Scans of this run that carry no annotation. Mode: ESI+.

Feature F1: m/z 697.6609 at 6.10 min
| m/z | rel. int. |
|---|---|
| 616.7891 | 118 |
| 579.2071 | 83 |
| 539.7186 | 64 |
| 518.1144 | 68 |
| 510.8454 | 66 |
| 509.0408 | 87 |
| 440.8143 | 66 |
| 429.1194 | 66 |
| 426.8538 | 62 |
| 416.8815 | 75 |
| 404.9084 | 114 |
| 402.8139 | 62 |
| 376.8625 | 93 |
| 362.0554 | 77 |
| 361.3200 | 421 |
| 360.3163 | 999 |
| 355.8204 | 68 |
| 339.1515 | 106 |
| 327.9127 | 93 |
| 288.9123 | 108 |
| 267.1051 | 81 |
| 232.9025 | 83 |
| 226.9405 | 79 |
| 220.9245 | 137 |
| 158.9445 | 83 |
| 134.9855 | 64 |
| 130.9508 | 70 |
| 90.9603 | 187 |

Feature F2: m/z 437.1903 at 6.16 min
| m/z | rel. int. |
|---|---|
| 437.1909 | 999 |
| 409.2745 | 36 |
| 407.2188 | 56 |
| 394.3706 | 49 |
| 348.1836 | 33 |
| 300.1687 | 56 |
| 253.1832 | 47 |
| 248.9293 | 59 |
| 210.8996 | 100 |
| 192.9921 | 52 |
| 180.0566 | 55 |
| 177.0721 | 67 |
| 175.9456 | 97 |
| 166.9221 | 49 |
| 164.9075 | 50 |
| 158.9409 | 47 |
| 120.0631 | 47 |

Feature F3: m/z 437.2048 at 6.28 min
| m/z | rel. int. |
|---|---|
| 434.2243 | 255 |
| 397.2679 | 377 |
| 391.1896 | 222 |
| 384.3364 | 400 |
| 340.3163 | 999 |
| 335.1065 | 433 |
| 317.2003 | 311 |
| 283.1064 | 444 |
| 253.8721 | 388 |
| 253.0146 | 444 |
| 241.1875 | 433 |
| 220.9280 | 411 |
| 213.9557 | 588 |
| 191.0125 | 422 |
| 187.0304 | 422 |
| 184.8775 | 811 |
| 174.9562 | 311 |
| 156.9502 | 411 |
| 140.9421 | 344 |
| 90.9600 | 400 |
| 79.0347 | 300 |

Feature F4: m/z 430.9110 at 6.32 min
| m/z | rel. int. |
|---|---|
| 429.3184 | 59 |
| 424.0415 | 102 |
| 312.2922 | 287 |
| 311.3272 | 180 |
| 311.2823 | 311 |
| 308.6800 | 56 |
| 296.1357 | 78 |
| 226.9375 | 142 |
| 213.1472 | 145 |
| 202.0931 | 81 |
| 192.1398 | 89 |
| 185.1391 | 175 |
| 176.9686 | 124 |
| 165.1499 | 83 |
| 160.9611 | 148 |
| 158.9481 | 228 |
| 140.9486 | 102 |
| 128.9358 | 56 |
| 98.9651 | 134 |
| 90.9574 | 999 |
| 78.9560 | 118 |

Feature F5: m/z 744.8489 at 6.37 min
| m/z | rel. int. |
|---|---|
| 699.5057 | 54 |
| 696.9535 | 66 |
| 662.9885 | 54 |
| 588.8297 | 68 |
| 535.0284 | 87 |
| 531.2391 | 58 |
| 451.2010 | 77 |
| 428.8620 | 120 |
| 410.2078 | 56 |
| 404.9043 | 110 |
| 402.8253 | 99 |
| 394.9072 | 58 |
| 372.8921 | 60 |
| 361.3192 | 77 |
| 336.9194 | 422 |
| 320.8561 | 68 |
| 310.9241 | 93 |
| 294.8864 | 66 |
| 292.9308 | 60 |
| 238.1063 | 91 |
| 226.9403 | 155 |
| 216.9304 | 83 |
| 201.1523 | 118 |
| 200.9395 | 999 |
| 181.0206 | 70 |
| 158.9596 | 70 |
| 106.9331 | 77 |
| 90.9568 | 225 |

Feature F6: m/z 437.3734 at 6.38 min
| m/z | rel. int. |
|---|---|
| 434.3717 | 274 |
| 403.3089 | 311 |
| 402.3302 | 192 |
| 385.2986 | 422 |
| 367.2993 | 362 |
| 322.1297 | 215 |
| 303.1104 | 355 |
| 261.2308 | 274 |
| 197.0014 | 281 |
| 189.0337 | 370 |
| 186.8654 | 222 |
| 185.1164 | 274 |
| 184.1533 | 252 |
| 176.9510 | 237 |
| 174.9581 | 229 |
| 174.9400 | 222 |
| 160.9573 | 614 |
| 147.1022 | 999 |
| 142.9491 | 318 |
| 135.0948 | 274 |
| 123.0554 | 303 |
| 121.0702 | 385 |
| 109.0845 | 659 |
| 108.0690 | 289 |
| 95.0674 | 488 |
| 93.0506 | 222 |
| 91.0358 | 252 |
| 80.9221 | 340 |

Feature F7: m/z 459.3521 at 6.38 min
| m/z | rel. int. |
|---|---|
| 459.3517 | 999 |
| 457.3231 | 106 |
| 457.1429 | 63 |
| 456.3316 | 68 |
| 403.2619 | 53 |
| 320.9911 | 99 |
| 207.0105 | 85 |
| 187.0942 | 80 |
| 185.8803 | 77 |
| 124.9809 | 80 |
| 116.0527 | 85 |
| 115.0759 | 65 |
| 90.9551 | 97 |

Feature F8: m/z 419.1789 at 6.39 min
| m/z | rel. int. |
|---|---|
| 419.1772 | 999 |
| 417.3118 | 84 |
| 417.2407 | 71 |
| 393.2783 | 67 |
| 365.1778 | 44 |
| 363.1684 | 52 |
| 321.1343 | 57 |
| 319.7973 | 46 |
| 285.0591 | 62 |
| 284.2892 | 36 |
| 277.1597 | 29 |
| 221.0402 | 51 |
| 216.1116 | 61 |
| 184.8812 | 80 |
| 180.0912 | 49 |
| 161.0059 | 51 |
| 148.9228 | 30 |
| 128.9379 | 36 |

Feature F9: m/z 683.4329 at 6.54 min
| m/z | rel. int. |
|---|---|
| 683.4393 | 999 |
| 651.8907 | 78 |
| 600.8590 | 98 |
| 597.3279 | 83 |
| 581.7954 | 83 |
| 544.9276 | 105 |
| 503.2052 | 74 |
| 439.1843 | 78 |
| 438.2056 | 78 |
| 437.1905 | 116 |
| 391.1870 | 112 |
| 390.1965 | 103 |
| 355.2621 | 76 |
| 353.2760 | 83 |
| 349.2792 | 76 |
| 299.0885 | 78 |
| 284.9185 | 80 |
| 284.2943 | 89 |
| 276.9499 | 89 |
| 274.9289 | 72 |
| 262.1516 | 78 |
| 253.8629 | 107 |
| 251.1175 | 103 |
| 216.9117 | 103 |
| 204.9618 | 110 |
| 179.0557 | 78 |
| 139.0471 | 105 |
| 128.9372 | 76 |

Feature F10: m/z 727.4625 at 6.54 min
| m/z | rel. int. |
|---|---|
| 727.4625 | 999 |
| 724.9495 | 81 |
| 705.3352 | 99 |
| 652.3230 | 75 |
| 589.2750 | 103 |
| 503.2899 | 68 |
| 488.8916 | 119 |
| 432.8887 | 103 |
| 390.9472 | 79 |
| 389.2273 | 99 |
| 388.8393 | 180 |
| 366.8818 | 86 |
| 361.3223 | 66 |
| 339.2718 | 70 |
| 332.9193 | 81 |
| 330.8617 | 123 |
| 320.8488 | 79 |
| 279.0874 | 70 |
| 264.9238 | 81 |
| 252.8631 | 73 |
| 225.1158 | 108 |
| 216.9087 | 81 |
| 203.0392 | 110 |
| 185.8801 | 75 |
| 184.8757 | 134 |
| 184.0124 | 90 |
| 177.0018 | 90 |
| 175.0242 | 66 |

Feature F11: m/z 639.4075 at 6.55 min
| m/z | rel. int. |
|---|---|
| 639.4108 | 999 |
| 637.4138 | 104 |
| 583.1466 | 86 |
| 468.9557 | 90 |
| 437.1845 | 144 |
| 347.7742 | 82 |
| 332.2924 | 104 |
| 311.8247 | 72 |
| 305.2271 | 86 |
| 302.8959 | 90 |
| 301.1477 | 72 |
| 301.1133 | 82 |
| 300.9979 | 70 |
| 296.8543 | 74 |
| 283.2491 | 70 |
| 271.1414 | 84 |
| 264.9155 | 110 |
| 230.9603 | 170 |
| 227.1150 | 126 |
| 216.9209 | 106 |
| 200.9376 | 104 |
| 187.0593 | 140 |
| 162.9273 | 110 |
| 158.9481 | 189 |
| 155.0106 | 84 |
| 149.0585 | 106 |
| 90.9580 | 72 |
| 83.0693 | 130 |

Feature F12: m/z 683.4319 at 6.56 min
| m/z | rel. int. |
|---|---|
| 683.4374 | 999 |
| 680.4310 | 64 |
| 642.0107 | 53 |
| 623.1896 | 60 |
| 511.1955 | 57 |
| 482.7527 | 58 |
| 453.0203 | 71 |
| 430.9058 | 42 |
| 427.0640 | 44 |
| 418.2487 | 82 |
| 388.8586 | 66 |
| 378.9209 | 53 |
| 372.9024 | 60 |
| 355.2591 | 75 |
| 347.0093 | 80 |
| 346.2699 | 100 |
| 345.2344 | 47 |
| 337.1202 | 55 |
| 325.1300 | 84 |
| 325.0385 | 64 |
| 306.8987 | 68 |
| 299.0594 | 60 |
| 247.0437 | 64 |
| 226.8668 | 62 |
| 200.9376 | 131 |
| 184.8680 | 73 |
| 136.0612 | 79 |
| 90.9639 | 90 |

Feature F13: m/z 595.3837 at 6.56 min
| m/z | rel. int. |
|---|---|
| 595.3765 | 999 |
| 581.0334 | 39 |
| 578.3507 | 78 |
| 413.2029 | 56 |
| 391.2028 | 47 |
| 390.8545 | 41 |
| 358.1427 | 40 |
| 355.1790 | 50 |
| 340.3495 | 56 |
| 328.8164 | 45 |
| 320.8636 | 91 |
| 311.2972 | 96 |
| 301.2141 | 53 |
| 294.9036 | 63 |
| 264.9160 | 63 |
| 252.8667 | 126 |
| 252.8403 | 55 |
| 233.1399 | 46 |
| 229.1187 | 41 |
| 213.0418 | 145 |
| 200.9397 | 56 |
| 194.9263 | 56 |
| 185.8803 | 92 |
| 184.8767 | 92 |
| 169.0396 | 49 |
| 133.0160 | 68 |
| 120.9704 | 60 |
| 90.9581 | 56 |

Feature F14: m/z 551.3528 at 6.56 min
| m/z | rel. int. |
|---|---|
| 551.3513 | 999 |
| 549.4311 | 88 |
| 548.3824 | 70 |
| 513.1501 | 63 |
| 491.2837 | 119 |
| 465.2432 | 79 |
| 438.2788 | 76 |
| 416.1297 | 54 |
| 393.1381 | 65 |
| 350.8074 | 101 |
| 345.2366 | 117 |
| 298.3338 | 56 |
| 287.1402 | 74 |
| 286.3045 | 63 |
| 277.0910 | 144 |
| 257.2580 | 63 |
| 255.0488 | 58 |
| 253.1267 | 67 |
| 216.9316 | 105 |
| 210.0329 | 90 |
| 116.9712 | 103 |

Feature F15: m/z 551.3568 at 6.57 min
| m/z | rel. int. |
|---|---|
| 551.3528 | 999 |
| 549.2593 | 44 |
| 548.4945 | 45 |
| 507.3432 | 36 |
| 487.3494 | 51 |
| 447.2744 | 56 |
| 437.2515 | 67 |
| 389.2153 | 51 |
| 352.1430 | 44 |
| 350.9684 | 55 |
| 349.1828 | 78 |
| 345.2306 | 98 |
| 342.1930 | 31 |
| 321.1611 | 51 |
| 275.1020 | 50 |
| 269.2329 | 70 |
| 230.9192 | 53 |
| 226.9401 | 62 |
| 223.1039 | 58 |
| 214.2094 | 86 |
| 210.1739 | 58 |
| 210.0505 | 95 |
| 205.1108 | 53 |
| 184.8759 | 72 |
| 168.9012 | 103 |
| 158.9521 | 73 |
| 155.0585 | 70 |
| 153.0739 | 89 |

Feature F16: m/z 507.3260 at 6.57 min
| m/z | rel. int. |
|---|---|
| 507.3258 | 999 |
| 504.3410 | 77 |
| 487.2709 | 62 |
| 472.7582 | 79 |
| 438.2007 | 74 |
| 437.7876 | 60 |
| 437.1886 | 168 |
| 421.2062 | 85 |
| 375.1236 | 74 |
| 371.1558 | 50 |
| 283.2566 | 56 |
| 269.0814 | 81 |
| 259.1134 | 62 |
| 228.2242 | 70 |
| 185.8719 | 81 |
| 184.8717 | 54 |
| 181.0691 | 95 |
| 171.0524 | 93 |
| 128.9364 | 192 |
| 126.9520 | 72 |
| 123.0666 | 89 |
| 98.0177 | 56 |

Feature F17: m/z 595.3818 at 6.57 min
| m/z | rel. int. |
|---|---|
| 595.3837 | 999 |
| 593.2756 | 72 |
| 592.4019 | 87 |
| 534.3051 | 70 |
| 452.2579 | 85 |
| 388.8510 | 83 |
| 346.7805 | 125 |
| 340.3529 | 72 |
| 339.3205 | 83 |
| 320.8468 | 102 |
| 312.1366 | 74 |
| 296.7925 | 89 |
| 280.9060 | 78 |
| 263.0786 | 93 |
| 253.8773 | 76 |
| 251.8551 | 80 |
| 226.9364 | 78 |
| 216.9323 | 72 |
| 200.9425 | 104 |
| 185.8733 | 83 |
| 184.8787 | 267 |
| 171.0504 | 99 |
| 161.0441 | 87 |
| 158.9568 | 93 |
| 123.0213 | 76 |
| 121.0108 | 83 |
| 90.9576 | 80 |
| 83.0658 | 102 |

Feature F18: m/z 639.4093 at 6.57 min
| m/z | rel. int. |
|---|---|
| 639.4070 | 999 |
| 637.1048 | 70 |
| 636.4165 | 154 |
| 573.2361 | 109 |
| 553.2967 | 68 |
| 437.1823 | 99 |
| 436.8580 | 80 |
| 397.3853 | 116 |
| 371.2105 | 118 |
| 363.8565 | 111 |
| 305.1993 | 72 |
| 303.1018 | 68 |
| 301.2007 | 138 |
| 301.1288 | 80 |
| 283.2549 | 200 |
| 256.9419 | 65 |
| 253.9647 | 99 |
| 232.8973 | 101 |
| 230.2268 | 70 |
| 226.9425 | 133 |
| 226.2629 | 77 |
| 200.9406 | 138 |
| 184.8812 | 80 |
| 158.9565 | 166 |
| 158.0002 | 75 |
| 144.9209 | 140 |
| 128.0219 | 80 |
| 90.9572 | 77 |

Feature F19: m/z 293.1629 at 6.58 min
| m/z | rel. int. |
|---|---|
| 291.2279 | 75 |
| 272.0045 | 47 |
| 252.1003 | 113 |
| 164.9124 | 63 |
| 137.0395 | 106 |
| 112.0960 | 75 |
| 107.0453 | 63 |
| 99.0245 | 90 |
| 90.9576 | 999 |

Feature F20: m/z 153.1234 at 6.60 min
| m/z | rel. int. |
|---|---|
| 153.1238 | 999 |
| 151.1082 | 41 |
| 126.0973 | 47 |
| 125.0918 | 121 |
| 123.0732 | 66 |
| 111.0722 | 71 |
| 97.0666 | 71 |
| 96.0605 | 159 |
| 95.0398 | 44 |
| 81.0365 | 66 |

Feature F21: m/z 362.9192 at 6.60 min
| m/z | rel. int. |
|---|---|
| 307.1481 | 65 |
| 226.9418 | 251 |
| 184.8735 | 65 |
| 173.0246 | 63 |
| 158.9444 | 146 |
| 149.0434 | 68 |
| 90.9566 | 999 |

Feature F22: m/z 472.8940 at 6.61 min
| m/z | rel. int. |
|---|---|
| 471.3302 | 74 |
| 470.2686 | 127 |
| 466.3022 | 89 |
| 464.8270 | 64 |
| 455.3889 | 61 |
| 412.3921 | 84 |
| 409.1686 | 142 |
| 400.7279 | 71 |
| 397.0132 | 71 |
| 344.2573 | 97 |
| 334.9597 | 112 |
| 319.2147 | 89 |
| 290.8422 | 97 |
| 277.1746 | 61 |
| 270.2475 | 76 |
| 226.0981 | 104 |
| 224.1903 | 86 |
| 222.9536 | 69 |
| 212.0756 | 81 |
| 206.8769 | 76 |
| 201.9424 | 76 |
| 200.9384 | 999 |
| 143.0751 | 140 |
| 132.9534 | 137 |
| 130.1493 | 122 |
| 128.9393 | 107 |
| 90.9608 | 84 |

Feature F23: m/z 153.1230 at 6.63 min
| m/z | rel. int. |
|---|---|
| 153.1246 | 999 |
| 125.0905 | 157 |
| 123.0530 | 41 |
| 122.0640 | 42 |
| 112.0851 | 48 |
| 111.0738 | 72 |
| 107.0438 | 68 |
| 98.0657 | 174 |
| 96.0620 | 92 |
| 95.0412 | 52 |
| 81.0286 | 69 |

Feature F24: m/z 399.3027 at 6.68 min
| m/z | rel. int. |
|---|---|
| 399.3059 | 999 |
| 396.4668 | 67 |
| 395.3744 | 50 |
| 370.2006 | 73 |
| 339.3380 | 88 |
| 337.2467 | 81 |
| 282.8328 | 77 |
| 189.1523 | 69 |
| 164.0585 | 52 |
| 128.9409 | 128 |

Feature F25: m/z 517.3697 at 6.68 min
| m/z | rel. int. |
|---|---|
| 517.3625 | 999 |
| 515.3451 | 112 |
| 459.3360 | 88 |
| 441.2340 | 93 |
| 400.9454 | 65 |
| 373.6703 | 99 |
| 349.1739 | 72 |
| 347.2509 | 63 |
| 343.2114 | 80 |
| 320.8583 | 40 |
| 316.1970 | 70 |
| 309.2021 | 76 |
| 304.8431 | 74 |
| 280.2927 | 38 |
| 279.1836 | 78 |
| 264.9225 | 65 |
| 226.9366 | 68 |
| 226.8599 | 67 |
| 184.8757 | 107 |
| 128.9374 | 72 |
| 83.0648 | 82 |
| 83.0434 | 49 |
| 80.9224 | 78 |

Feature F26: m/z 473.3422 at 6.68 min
| m/z | rel. int. |
|---|---|
| 473.3437 | 999 |
| 471.2425 | 54 |
| 471.1890 | 76 |
| 417.3336 | 60 |
| 411.1632 | 70 |
| 410.0724 | 58 |
| 405.0235 | 36 |
| 358.7254 | 85 |
| 287.1885 | 38 |
| 240.2256 | 74 |
| 202.8886 | 67 |
| 200.9391 | 712 |
| 135.0084 | 99 |
| 121.0865 | 92 |

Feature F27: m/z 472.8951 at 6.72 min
| m/z | rel. int. |
|---|---|
| 471.2675 | 59 |
| 470.4058 | 56 |
| 465.2734 | 53 |
| 428.2504 | 48 |
| 402.9666 | 72 |
| 357.2379 | 60 |
| 354.1631 | 44 |
| 340.9596 | 38 |
| 337.1628 | 42 |
| 336.9270 | 83 |
| 334.0950 | 65 |
| 285.2574 | 38 |
| 283.2509 | 53 |
| 246.8669 | 41 |
| 226.8657 | 33 |
| 224.9008 | 50 |
| 200.9383 | 999 |
| 190.9599 | 39 |
| 149.0040 | 75 |
| 130.9626 | 71 |
| 121.0468 | 51 |
| 109.0808 | 80 |

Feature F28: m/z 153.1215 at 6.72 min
| m/z | rel. int. |
|---|---|
| 153.1226 | 999 |
| 137.0778 | 41 |
| 135.0409 | 25 |
| 134.9748 | 37 |
| 111.0714 | 36 |
| 110.0632 | 33 |
| 108.9630 | 32 |
| 106.0468 | 34 |
| 96.0615 | 103 |
| 91.0338 | 69 |
| 83.0383 | 44 |

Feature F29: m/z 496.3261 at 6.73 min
| m/z | rel. int. |
|---|---|
| 496.3320 | 277 |
| 494.5701 | 107 |
| 493.4995 | 64 |
| 493.3519 | 45 |
| 493.2240 | 64 |
| 362.9126 | 51 |
| 359.2853 | 65 |
| 357.1469 | 56 |
| 310.9837 | 43 |
| 293.1952 | 54 |
| 268.8867 | 62 |
| 256.2525 | 39 |
| 252.9509 | 75 |
| 252.8630 | 54 |
| 240.2197 | 64 |
| 237.0779 | 82 |
| 226.9395 | 859 |
| 217.0492 | 101 |
| 184.8738 | 64 |
| 175.1292 | 41 |
| 175.0172 | 80 |
| 160.8369 | 58 |
| 158.9496 | 999 |
| 123.0331 | 140 |
| 90.9563 | 264 |
| 83.0381 | 67 |
| 80.9291 | 105 |

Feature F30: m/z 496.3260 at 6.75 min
| m/z | rel. int. |
|---|---|
| 494.3708 | 63 |
| 493.3182 | 40 |
| 467.6709 | 40 |
| 437.2101 | 65 |
| 416.3099 | 63 |
| 390.4183 | 40 |
| 389.3053 | 43 |
| 377.2651 | 65 |
| 360.8336 | 78 |
| 360.3109 | 105 |
| 358.1467 | 54 |
| 346.7895 | 63 |
| 294.9190 | 60 |
| 256.2498 | 56 |
| 244.8320 | 81 |
| 240.2319 | 49 |
| 227.9475 | 123 |
| 226.9395 | 999 |
| 226.8629 | 194 |
| 223.9058 | 43 |
| 222.9710 | 83 |
| 200.9449 | 132 |
| 184.8847 | 107 |
| 158.9485 | 744 |
| 155.0932 | 52 |
| 132.9707 | 87 |
| 111.0623 | 49 |
| 90.9575 | 320 |

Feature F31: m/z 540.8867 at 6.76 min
| m/z | rel. int. |
|---|---|
| 441.2887 | 49 |
| 423.3284 | 52 |
| 405.1936 | 62 |
| 324.8066 | 48 |
| 313.2922 | 55 |
| 311.2888 | 189 |
| 311.2285 | 49 |
| 309.2715 | 92 |
| 291.1814 | 56 |
| 283.2568 | 307 |
| 280.1363 | 46 |
| 274.2671 | 96 |
| 262.8503 | 73 |
| 256.2526 | 317 |
| 238.2462 | 49 |
| 237.0992 | 55 |
| 227.1844 | 49 |
| 226.9426 | 68 |
| 226.8681 | 113 |
| 224.8669 | 94 |
| 202.9440 | 46 |
| 201.0185 | 69 |
| 200.9413 | 999 |
| 175.0255 | 56 |
| 158.9501 | 110 |
| 128.9340 | 73 |
| 122.0849 | 54 |
| 88.0547 | 131 |

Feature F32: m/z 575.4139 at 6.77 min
| m/z | rel. int. |
|---|---|
| 575.4184 | 999 |
| 573.3983 | 108 |
| 572.3461 | 95 |
| 531.2932 | 95 |
| 495.3586 | 73 |
| 437.2555 | 84 |
| 437.1599 | 142 |
| 418.2583 | 84 |
| 414.7741 | 82 |
| 393.2175 | 127 |
| 390.9060 | 91 |
| 388.9781 | 132 |
| 378.9048 | 71 |
| 350.8358 | 84 |
| 348.2469 | 82 |
| 346.7865 | 80 |
| 336.9215 | 73 |
| 284.8437 | 119 |
| 242.8418 | 84 |
| 237.0985 | 114 |
| 234.8995 | 82 |
| 226.9373 | 80 |
| 200.9398 | 127 |
| 158.9470 | 106 |
| 139.9433 | 80 |
| 128.9366 | 134 |
| 115.0178 | 97 |
| 90.9581 | 125 |

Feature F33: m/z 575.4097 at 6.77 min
| m/z | rel. int. |
|---|---|
| 575.4170 | 999 |
| 573.4821 | 150 |
| 573.4044 | 93 |
| 557.3707 | 63 |
| 550.4850 | 46 |
| 517.2615 | 40 |
| 442.1960 | 51 |
| 438.2606 | 48 |
| 437.1892 | 103 |
| 383.0466 | 84 |
| 371.1528 | 91 |
| 327.9295 | 61 |
| 303.1808 | 45 |
| 302.0503 | 71 |
| 301.0234 | 46 |
| 264.9207 | 89 |
| 259.0050 | 66 |
| 252.8682 | 56 |
| 242.8333 | 43 |
| 239.0755 | 103 |
| 238.9420 | 132 |
| 226.9464 | 89 |
| 223.1191 | 63 |
| 159.0601 | 66 |
| 140.9442 | 66 |
| 113.0768 | 56 |
| 90.9591 | 245 |

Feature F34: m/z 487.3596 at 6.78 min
| m/z | rel. int. |
|---|---|
| 487.3560 | 999 |
| 485.3566 | 29 |
| 485.1027 | 135 |
| 484.4639 | 28 |
| 447.2812 | 32 |
| 446.9550 | 56 |
| 417.2430 | 25 |
| 354.7908 | 27 |
| 312.8241 | 41 |
| 311.2818 | 45 |
| 284.8014 | 25 |
| 283.2534 | 106 |
| 282.9679 | 38 |
| 229.2241 | 41 |
| 228.2355 | 55 |
| 227.0457 | 55 |
| 225.8972 | 60 |
| 200.9344 | 23 |
| 191.0939 | 39 |
| 170.9933 | 67 |
| 158.9510 | 94 |
| 119.0699 | 37 |
| 102.0684 | 73 |
| 90.9599 | 95 |

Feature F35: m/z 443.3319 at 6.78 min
| m/z | rel. int. |
|---|---|
| 443.3294 | 999 |
| 441.2957 | 41 |
| 406.2142 | 65 |
| 376.3153 | 43 |
| 373.1607 | 41 |
| 361.2543 | 43 |
| 359.2420 | 44 |
| 266.9335 | 43 |
| 256.2576 | 48 |
| 236.9781 | 53 |
| 230.2380 | 43 |
| 189.0389 | 76 |
| 186.8746 | 57 |
| 186.0122 | 43 |
| 173.0045 | 40 |
| 155.1100 | 65 |
| 137.0761 | 54 |
| 80.9280 | 63 |

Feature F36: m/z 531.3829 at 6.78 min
| m/z | rel. int. |
|---|---|
| 531.3867 | 999 |
| 522.1021 | 53 |
| 521.7814 | 27 |
| 512.3414 | 47 |
| 475.3434 | 27 |
| 471.3406 | 33 |
| 461.3871 | 37 |
| 433.0804 | 51 |
| 409.2509 | 39 |
| 409.0870 | 50 |
| 377.2617 | 31 |
| 350.8255 | 47 |
| 348.2880 | 34 |
| 256.2496 | 29 |
| 249.0717 | 46 |
| 227.2349 | 34 |
| 226.9412 | 57 |
| 200.9409 | 67 |
| 198.9603 | 42 |
| 191.0156 | 38 |
| 158.9504 | 34 |
| 137.1194 | 54 |
| 90.9560 | 60 |
| 90.8911 | 28 |
| 86.0763 | 38 |

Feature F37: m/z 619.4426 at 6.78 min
| m/z | rel. int. |
|---|---|
| 619.4395 | 999 |
| 616.8841 | 130 |
| 576.3192 | 107 |
| 571.3732 | 99 |
| 558.0143 | 297 |
| 540.0023 | 562 |
| 524.8325 | 99 |
| 487.3282 | 133 |
| 477.9803 | 247 |
| 455.9824 | 99 |
| 453.7451 | 138 |
| 439.8257 | 130 |
| 417.2952 | 112 |
| 415.9700 | 112 |
| 371.9968 | 114 |
| 346.7832 | 140 |
| 345.2374 | 101 |
| 331.9394 | 127 |
| 318.8647 | 127 |
| 311.9393 | 317 |
| 311.2841 | 174 |
| 307.3133 | 109 |
| 264.9124 | 169 |
| 248.9880 | 135 |
| 210.1788 | 112 |
| 208.9225 | 104 |
| 200.9384 | 99 |
| 125.9747 | 112 |

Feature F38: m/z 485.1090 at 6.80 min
| m/z | rel. int. |
|---|---|
| 485.1095 | 999 |
| 483.3418 | 89 |
| 483.1779 | 72 |
| 482.2992 | 50 |
| 477.2943 | 48 |
| 437.2385 | 63 |
| 431.2641 | 59 |
| 411.2376 | 50 |
| 399.2134 | 70 |
| 394.0352 | 65 |
| 391.2475 | 44 |
| 335.1799 | 61 |
| 311.2896 | 92 |
| 311.2527 | 70 |
| 301.0722 | 94 |
| 284.9829 | 63 |
| 284.2612 | 81 |
| 268.2590 | 63 |
| 237.1010 | 80 |
| 226.9413 | 44 |
| 199.0568 | 68 |
| 197.0607 | 44 |
| 184.8764 | 76 |
| 173.1181 | 72 |
| 139.0610 | 92 |
| 127.0575 | 74 |
| 123.0235 | 109 |
| 90.9590 | 141 |

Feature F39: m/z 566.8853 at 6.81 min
| m/z | rel. int. |
|---|---|
| 564.5383 | 67 |
| 563.3109 | 53 |
| 550.4899 | 71 |
| 534.2566 | 62 |
| 505.3153 | 76 |
| 491.3777 | 49 |
| 456.3080 | 55 |
| 453.1174 | 67 |
| 437.2083 | 59 |
| 362.9229 | 106 |
| 362.8452 | 135 |
| 357.1493 | 49 |
| 335.2018 | 94 |
| 312.3210 | 92 |
| 311.3014 | 76 |
| 295.0806 | 49 |
| 285.2901 | 61 |
| 284.2873 | 94 |
| 284.2542 | 80 |
| 284.0944 | 42 |
| 283.2563 | 70 |
| 226.9414 | 872 |
| 226.8645 | 105 |
| 163.0198 | 59 |
| 158.9485 | 999 |
| 128.9323 | 42 |
| 92.9623 | 61 |
| 90.9566 | 302 |

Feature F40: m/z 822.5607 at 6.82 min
| m/z | rel. int. |
|---|---|
| 822.5640 | 999 |
| 819.6649 | 181 |
| 802.8552 | 176 |
| 768.5876 | 222 |
| 713.4915 | 194 |
| 692.4511 | 194 |
| 691.5270 | 199 |
| 686.6976 | 190 |
| 618.3867 | 158 |
| 550.9857 | 158 |
| 546.2518 | 285 |
| 507.2723 | 158 |
| 492.9756 | 199 |
| 488.8145 | 149 |
| 487.4365 | 163 |
| 480.7795 | 154 |
| 449.0185 | 172 |
| 378.9187 | 181 |
| 376.9797 | 176 |
| 318.2955 | 185 |
| 226.9388 | 330 |
| 216.9079 | 176 |
| 200.9407 | 181 |
| 190.9078 | 154 |
| 175.0174 | 181 |
| 158.9514 | 267 |
| 106.9469 | 190 |
| 90.9569 | 244 |

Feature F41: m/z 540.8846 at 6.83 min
| m/z | rel. int. |
|---|---|
| 538.6031 | 43 |
| 500.3806 | 41 |
| 336.9191 | 58 |
| 318.8818 | 62 |
| 317.1209 | 41 |
| 312.2894 | 102 |
| 311.2861 | 350 |
| 285.2940 | 64 |
| 284.2904 | 225 |
| 283.2563 | 110 |
| 274.2698 | 61 |
| 274.0993 | 56 |
| 257.2560 | 122 |
| 256.2568 | 603 |
| 227.1999 | 52 |
| 226.9400 | 110 |
| 226.8708 | 43 |
| 207.9483 | 40 |
| 204.0631 | 49 |
| 203.0526 | 42 |
| 200.9397 | 999 |
| 191.0569 | 58 |
| 184.8805 | 64 |
| 132.9733 | 46 |
| 123.1023 | 68 |
| 102.0724 | 73 |
| 90.9563 | 121 |
| 88.0575 | 74 |

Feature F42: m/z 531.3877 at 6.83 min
| m/z | rel. int. |
|---|---|
| 531.3848 | 999 |
| 528.3762 | 54 |
| 492.0008 | 48 |
| 445.4605 | 63 |
| 443.2814 | 53 |
| 441.3175 | 49 |
| 352.8369 | 41 |
| 349.1700 | 44 |
| 331.1348 | 64 |
| 325.1614 | 46 |
| 321.1806 | 48 |
| 319.0474 | 61 |
| 288.8006 | 41 |
| 284.2569 | 41 |
| 283.2553 | 470 |
| 254.8745 | 48 |
| 246.2309 | 53 |
| 246.1781 | 48 |
| 200.9440 | 122 |
| 191.9596 | 48 |
| 184.8792 | 46 |
| 158.9483 | 106 |
| 154.0723 | 54 |
| 152.8841 | 70 |
| 134.9894 | 57 |
| 130.1450 | 79 |
| 111.0597 | 50 |
| 90.9585 | 139 |

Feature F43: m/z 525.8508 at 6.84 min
| m/z | rel. int. |
|---|---|
| 525.8484 | 514 |
| 523.2451 | 117 |
| 522.5922 | 139 |
| 455.2177 | 57 |
| 437.0453 | 76 |
| 424.0200 | 82 |
| 389.2614 | 92 |
| 380.1813 | 68 |
| 311.2820 | 92 |
| 287.1161 | 65 |
| 284.2633 | 139 |
| 283.2561 | 999 |
| 276.9359 | 65 |
| 276.0553 | 65 |
| 257.0516 | 90 |
| 252.8666 | 160 |
| 240.2527 | 68 |
| 226.9455 | 76 |
| 224.1226 | 86 |
| 197.1117 | 74 |
| 191.8871 | 63 |
| 184.8746 | 125 |
| 163.1326 | 82 |
| 158.9500 | 76 |
| 142.9542 | 72 |
| 124.0732 | 108 |
| 120.9688 | 98 |
| 80.9272 | 57 |

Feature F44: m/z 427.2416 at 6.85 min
| m/z | rel. int. |
|---|---|
| 392.0492 | 134 |
| 387.1809 | 73 |
| 357.1554 | 134 |
| 324.3195 | 67 |
| 315.1135 | 67 |
| 301.1261 | 65 |
| 295.0992 | 51 |
| 294.1718 | 75 |
| 261.1150 | 59 |
| 231.0527 | 104 |
| 226.9421 | 191 |
| 211.1808 | 73 |
| 198.1269 | 75 |
| 185.8770 | 87 |
| 158.9507 | 957 |
| 153.1113 | 73 |
| 135.0156 | 110 |
| 123.0998 | 75 |
| 97.0817 | 77 |
| 95.0629 | 77 |
| 90.9572 | 999 |

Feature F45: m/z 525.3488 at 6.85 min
| m/z | rel. int. |
|---|---|
| 525.3513 | 999 |
| 523.6021 | 345 |
| 522.5981 | 444 |
| 446.2536 | 68 |
| 443.3828 | 129 |
| 411.0493 | 135 |
| 387.1833 | 77 |
| 382.2160 | 92 |
| 374.9862 | 92 |
| 321.1363 | 81 |
| 320.8562 | 59 |
| 311.2874 | 124 |
| 300.9995 | 61 |
| 299.2432 | 122 |
| 297.2754 | 92 |
| 297.1583 | 70 |
| 283.2510 | 345 |
| 270.8798 | 88 |
| 256.9531 | 79 |
| 254.9463 | 61 |
| 253.8686 | 77 |
| 253.2640 | 61 |
| 252.8689 | 582 |
| 249.0654 | 95 |
| 218.9014 | 95 |
| 200.9400 | 108 |
| 184.8768 | 316 |
| 165.0407 | 90 |

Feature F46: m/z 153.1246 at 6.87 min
| m/z | rel. int. |
|---|---|
| 153.1239 | 999 |
| 151.1109 | 31 |
| 137.0893 | 34 |
| 125.0901 | 160 |
| 111.0700 | 26 |
| 111.0358 | 40 |
| 110.0519 | 25 |
| 98.0610 | 32 |
| 96.0613 | 154 |
| 79.0323 | 30 |

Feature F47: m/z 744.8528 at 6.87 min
| m/z | rel. int. |
|---|---|
| 742.4721 | 42 |
| 707.9860 | 58 |
| 683.6441 | 56 |
| 677.4436 | 36 |
| 614.2047 | 44 |
| 598.8310 | 35 |
| 483.1927 | 45 |
| 482.8758 | 46 |
| 438.2056 | 51 |
| 431.8450 | 35 |
| 426.8281 | 42 |
| 417.1590 | 44 |
| 415.2946 | 33 |
| 404.9558 | 51 |
| 404.8449 | 35 |
| 336.9218 | 358 |
| 335.1977 | 36 |
| 334.9353 | 36 |
| 313.9813 | 41 |
| 273.0199 | 71 |
| 268.8586 | 34 |
| 234.1648 | 41 |
| 228.1859 | 49 |
| 227.0165 | 35 |
| 226.9422 | 107 |
| 200.9408 | 999 |
| 90.9562 | 112 |
| 83.0402 | 110 |

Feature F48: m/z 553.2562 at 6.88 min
| m/z | rel. int. |
|---|---|
| 553.2542 | 999 |
| 551.6281 | 143 |
| 551.3153 | 26 |
| 550.6288 | 193 |
| 517.2812 | 21 |
| 510.1543 | 20 |
| 499.4051 | 20 |
| 462.2162 | 22 |
| 438.2763 | 23 |
| 437.2924 | 36 |
| 437.2632 | 39 |
| 436.2348 | 31 |
| 431.1646 | 21 |
| 419.1795 | 183 |
| 358.1921 | 23 |
| 343.1725 | 22 |
| 313.1649 | 36 |
| 268.2931 | 29 |
| 265.1328 | 23 |
| 226.9370 | 41 |
| 216.9096 | 38 |
| 214.9950 | 22 |
| 177.0028 | 32 |
| 158.9446 | 20 |
| 138.9644 | 34 |
| 128.9366 | 70 |
| 120.0766 | 23 |
| 90.9564 | 64 |

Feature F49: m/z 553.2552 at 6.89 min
| m/z | rel. int. |
|---|---|
| 553.2548 | 999 |
| 551.6201 | 101 |
| 551.4296 | 13 |
| 550.7490 | 13 |
| 550.6312 | 143 |
| 550.1786 | 12 |
| 495.8521 | 17 |
| 455.2440 | 12 |
| 438.2219 | 12 |
| 420.1794 | 24 |
| 419.1818 | 72 |
| 381.3211 | 11 |
| 313.1734 | 17 |
| 300.2855 | 15 |
| 287.0878 | 15 |
| 286.1100 | 21 |
| 226.9393 | 28 |
| 210.0418 | 17 |
| 205.1466 | 16 |
| 203.0961 | 11 |
| 200.9429 | 19 |
| 152.0624 | 19 |
| 128.9434 | 21 |
| 102.9945 | 13 |
| 95.0659 | 12 |
| 91.0371 | 13 |
| 90.9568 | 14 |
| 80.9305 | 22 |

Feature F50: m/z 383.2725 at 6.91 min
| m/z | rel. int. |
|---|---|
| 383.2728 | 999 |
| 381.3035 | 66 |
| 367.1541 | 45 |
| 365.1972 | 41 |
| 365.1227 | 43 |
| 344.2202 | 41 |
| 317.0581 | 61 |
| 308.0230 | 72 |
| 288.1310 | 81 |
| 265.1920 | 57 |
| 248.2317 | 55 |
| 237.1015 | 63 |
| 95.0662 | 64 |

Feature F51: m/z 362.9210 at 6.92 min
| m/z | rel. int. |
|---|---|
| 361.2538 | 21 |
| 360.2979 | 15 |
| 335.1308 | 17 |
| 279.0792 | 16 |
| 265.1314 | 17 |
| 265.1098 | 19 |
| 249.1782 | 35 |
| 238.0845 | 26 |
| 226.9418 | 177 |
| 224.8680 | 23 |
| 207.2027 | 16 |
| 200.8476 | 23 |
| 184.8768 | 82 |
| 182.8841 | 29 |
| 179.0573 | 19 |
| 158.9485 | 200 |
| 123.0260 | 25 |
| 109.0462 | 23 |
| 105.0176 | 35 |
| 91.0374 | 22 |
| 90.9578 | 999 |

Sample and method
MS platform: maXis
Study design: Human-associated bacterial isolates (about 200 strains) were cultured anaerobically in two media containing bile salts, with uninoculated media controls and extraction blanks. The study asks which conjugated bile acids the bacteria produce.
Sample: run type: medium control; method: polar C18 reverse phase, positive ESI, maXis Q-ToF; extract: methanol; medium: reinforced clostridial medium with bile salts; strain: Parvimonas sp. F0139; time: 72 h anaerobic incubation
Project: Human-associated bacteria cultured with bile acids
